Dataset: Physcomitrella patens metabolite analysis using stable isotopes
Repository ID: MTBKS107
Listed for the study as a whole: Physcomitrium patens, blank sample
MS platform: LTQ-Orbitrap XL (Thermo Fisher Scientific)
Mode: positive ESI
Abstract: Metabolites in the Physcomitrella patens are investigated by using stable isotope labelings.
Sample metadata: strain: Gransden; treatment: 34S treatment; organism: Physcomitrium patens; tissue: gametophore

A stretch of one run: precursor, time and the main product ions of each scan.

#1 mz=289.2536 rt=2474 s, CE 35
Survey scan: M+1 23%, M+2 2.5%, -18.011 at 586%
MZ  Int.
95.0518  0.029
109.0827  0.027
161.0882  0.024
163.1437  0.011
175.1049  0.062
201.1490  0.018
215.2585  0.022
271.1910  1.000

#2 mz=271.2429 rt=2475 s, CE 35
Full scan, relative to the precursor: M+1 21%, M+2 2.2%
MZ  Int.
95.0297  0.257
109.0055  0.719
120.9702  0.271
161.1277  0.524
163.1322  0.252
175.0615  0.789
187.1545  0.293
201.1360  0.639
215.1339  1.000
229.2119  0.330

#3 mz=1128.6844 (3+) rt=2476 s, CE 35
MZ  Int.
753.5244  0.342
797.0506  1.000
797.7002  0.762
825.4690  0.378
826.1820  0.458
932.2634  0.349
988.3519  0.850
1024.1803  0.659
1080.4403  0.493
1791.6202  0.304

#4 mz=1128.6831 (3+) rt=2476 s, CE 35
MZ  Int.
753.5541  0.288
797.0140  1.000
988.2109  0.415
1023.5479  0.458
1040.4025  0.320
1080.4866  0.348
1224.5192  0.368
1336.9447  0.436
1408.5645  0.432
1733.2167  0.305

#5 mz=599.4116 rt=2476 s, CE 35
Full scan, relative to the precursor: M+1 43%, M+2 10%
MZ  Int.
203.2151  0.098
221.1405  1.000
299.2801  0.135
391.3362  0.331
419.3696  0.102
507.3060  0.516
525.4319  0.173
543.5256  0.296
563.4600  0.098
581.4311  0.474

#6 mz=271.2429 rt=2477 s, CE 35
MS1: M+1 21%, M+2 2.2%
MZ  Int.
109.0622  0.239
162.1855  0.366
175.1743  0.378
176.1470  0.559
188.1906  0.258
201.1499  0.257
202.1997  0.515
215.2253  0.307
216.1749  1.000
230.2584  0.333

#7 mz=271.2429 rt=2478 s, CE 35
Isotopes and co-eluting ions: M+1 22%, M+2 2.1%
MZ  Int.
95.1027  0.290
109.0575  0.644
119.0329  0.247
135.0437  0.265
149.1898  0.244
161.1139  0.447
175.1137  0.789
201.1554  0.539
215.1541  1.000
229.2277  0.403

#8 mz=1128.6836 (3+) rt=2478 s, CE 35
MZ  Int.
753.4641  0.552
754.0723  0.388
796.9708  0.974
797.6577  0.951
825.7407  0.789
875.3090  0.457
931.9062  0.704
988.4152  1.000
1023.9681  0.731
1080.9185  0.509

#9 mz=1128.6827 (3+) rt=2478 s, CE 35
MZ  Int.
797.0801  0.692
816.4648  0.227
825.4174  0.412
866.2073  0.187
988.2697  1.000
1023.7803  0.186
1080.2552  0.286
1408.4310  0.287
1634.2344  0.245
1733.2604  0.349

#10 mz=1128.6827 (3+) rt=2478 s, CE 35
MZ  Int.
753.8558  0.417
797.2488  1.000
798.2065  0.291
826.1956  0.366
932.3381  0.234
988.4500  0.383
1023.9130  0.349
1080.3367  0.232
1735.6666  0.234
1792.7024  0.219

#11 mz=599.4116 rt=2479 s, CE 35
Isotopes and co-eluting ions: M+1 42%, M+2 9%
MZ  Int.
221.1515  1.000
287.2726  0.117
299.2809  0.118
391.3024  0.397
419.4238  0.115
427.2591  0.153
507.5052  0.450
525.4472  0.168
543.5596  0.276
581.3622  0.561

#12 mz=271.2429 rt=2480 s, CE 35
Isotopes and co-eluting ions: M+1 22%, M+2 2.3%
MZ  Int.
95.0460  0.296
108.9877  0.677
121.0910  0.259
149.0725  0.287
161.0785  0.527
175.0959  0.858
187.1889  0.272
201.1222  0.617
215.1552  1.000
229.2162  0.358

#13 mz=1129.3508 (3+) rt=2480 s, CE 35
MZ  Int.
753.4598  0.352
797.0494  1.000
797.7029  0.770
825.8115  0.781
931.8097  0.448
988.7225  0.384
1023.7688  0.653
1080.3350  0.431
1734.4330  0.353
1791.5175  0.357

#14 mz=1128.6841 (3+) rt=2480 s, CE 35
MZ  Int.
753.5017  0.459
797.1939  1.000
817.0905  0.370
932.0089  0.381
1023.5599  0.605
1115.8098  0.396
1337.2915  0.378
1408.3412  0.536
1633.9701  0.370
1790.4695  0.515

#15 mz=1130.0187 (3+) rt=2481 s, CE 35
MZ  Int.
753.7203  0.355
797.3149  1.000
798.0825  0.244
826.2212  0.472
931.9247  0.372
988.5845  0.280
1023.8733  0.312
1081.1101  0.236
1735.5079  0.276
1791.9156  0.240

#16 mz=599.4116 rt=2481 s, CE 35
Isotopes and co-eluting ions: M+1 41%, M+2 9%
MZ  Int.
221.1982  1.000
287.1995  0.113
299.2369  0.114
391.2661  0.349
419.2241  0.117
427.3073  0.192
507.3084  0.599
525.6299  0.182
543.4091  0.281
581.3923  0.569

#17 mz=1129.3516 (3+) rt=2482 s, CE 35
MZ  Int.
753.7424  0.431
797.2677  1.000
798.2576  0.309
825.7996  0.548
875.3585  0.226
988.2764  0.437
1023.9004  0.365
1080.8492  0.270
1172.7095  0.169
1792.5804  0.182

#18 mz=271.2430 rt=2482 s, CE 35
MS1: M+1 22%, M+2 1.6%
MZ  Int.
109.0149  0.393
147.1679  0.233
149.1102  0.254
161.1015  0.470
163.1835  0.275
175.0940  0.761
189.1698  0.225
201.1112  0.662
215.1709  1.000
229.1627  0.327

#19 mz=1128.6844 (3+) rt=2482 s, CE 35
MZ  Int.
753.4980  0.401
797.0123  1.000
797.6288  0.601
1023.4091  0.583
1080.2729  0.377
1116.1543  0.406
1336.9297  0.497
1521.4570  0.406
1733.4606  0.383
1790.8043  0.551

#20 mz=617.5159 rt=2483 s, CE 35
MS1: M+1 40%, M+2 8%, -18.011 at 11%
MZ  Int.
335.2976  0.050
337.3951  0.061
339.3380  0.054
505.4647  0.063
519.3981  0.084
525.5031  0.200
533.4235  0.074
543.4290  0.150
561.5419  0.065
599.4637  1.000

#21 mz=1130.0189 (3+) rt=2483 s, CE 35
MZ  Int.
753.8303  0.481
797.3403  1.000
798.1535  0.292
825.8741  0.569
875.8322  0.272
932.1041  0.497
988.3348  0.453
1023.8407  0.411
1080.6040  0.341
1792.4940  0.389

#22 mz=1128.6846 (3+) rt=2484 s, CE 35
MZ  Int.
753.5186  0.449
796.9605  1.000
797.6869  0.917
825.7550  0.890
875.2684  0.406
931.7609  0.637
988.7810  0.577
1024.4075  0.452
1080.3596  0.522
1735.3734  0.408

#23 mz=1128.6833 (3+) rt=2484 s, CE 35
MZ  Int.
753.7329  0.426
797.2248  1.000
825.4723  0.256
826.2307  0.389
932.2654  0.268
988.3159  0.346
1024.3516  0.274
1080.9324  0.230
1636.5369  0.233
1792.4352  0.232

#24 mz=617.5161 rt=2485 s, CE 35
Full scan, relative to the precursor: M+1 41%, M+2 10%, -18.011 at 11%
MZ  Int.
337.3306  0.055
339.3370  0.061
505.5193  0.072
519.4827  0.083
525.5020  0.192
533.5236  0.070
543.4511  0.167
561.6099  0.059
581.5215  0.046
599.4700  1.000

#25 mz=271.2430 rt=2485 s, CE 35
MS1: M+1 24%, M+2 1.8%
MZ  Int.
109.0467  0.415
121.0530  0.258
149.1510  0.271
161.1965  0.456
163.2039  0.249
175.0679  0.775
187.1306  0.287
201.1383  0.607
215.2122  1.000
229.1218  0.358

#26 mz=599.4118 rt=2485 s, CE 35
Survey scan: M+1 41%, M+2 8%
MZ  Int.
221.1219  1.000
299.2899  0.123
391.2750  0.402
419.2657  0.165
427.3629  0.171
506.8262  0.117
507.4592  0.503
525.4494  0.232
543.5407  0.438
581.3486  0.744

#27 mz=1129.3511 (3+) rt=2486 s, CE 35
MZ  Int.
753.4796  0.392
754.2841  0.365
796.9932  0.702
797.6949  1.000
825.4871  0.399
826.2079  0.531
931.7943  0.467
988.3660  0.601
1024.1086  0.278
1080.9265  0.428

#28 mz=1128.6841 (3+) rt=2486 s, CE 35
MZ  Int.
797.0208  1.000
816.5894  0.329
825.8362  0.233
931.6691  0.273
988.8304  0.277
1023.4514  0.264
1080.1392  0.211
1116.2424  0.191
1172.3833  0.249
1733.5660  0.379

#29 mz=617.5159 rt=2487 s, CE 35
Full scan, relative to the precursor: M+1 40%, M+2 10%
MZ  Int.
337.2856  0.057
339.3727  0.052
505.4791  0.070
519.4122  0.076
525.4383  0.195
533.5109  0.077
543.5112  0.181
561.5176  0.055
581.4565  0.049
599.4842  1.000

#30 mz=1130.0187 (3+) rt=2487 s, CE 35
MZ  Int.
753.7927  0.529
797.0116  0.525
797.7041  1.000
826.1788  0.678
875.3723  0.326
988.6877  0.359
1023.8602  0.360
1636.4371  0.325
1792.2877  0.370
1793.3708  0.317
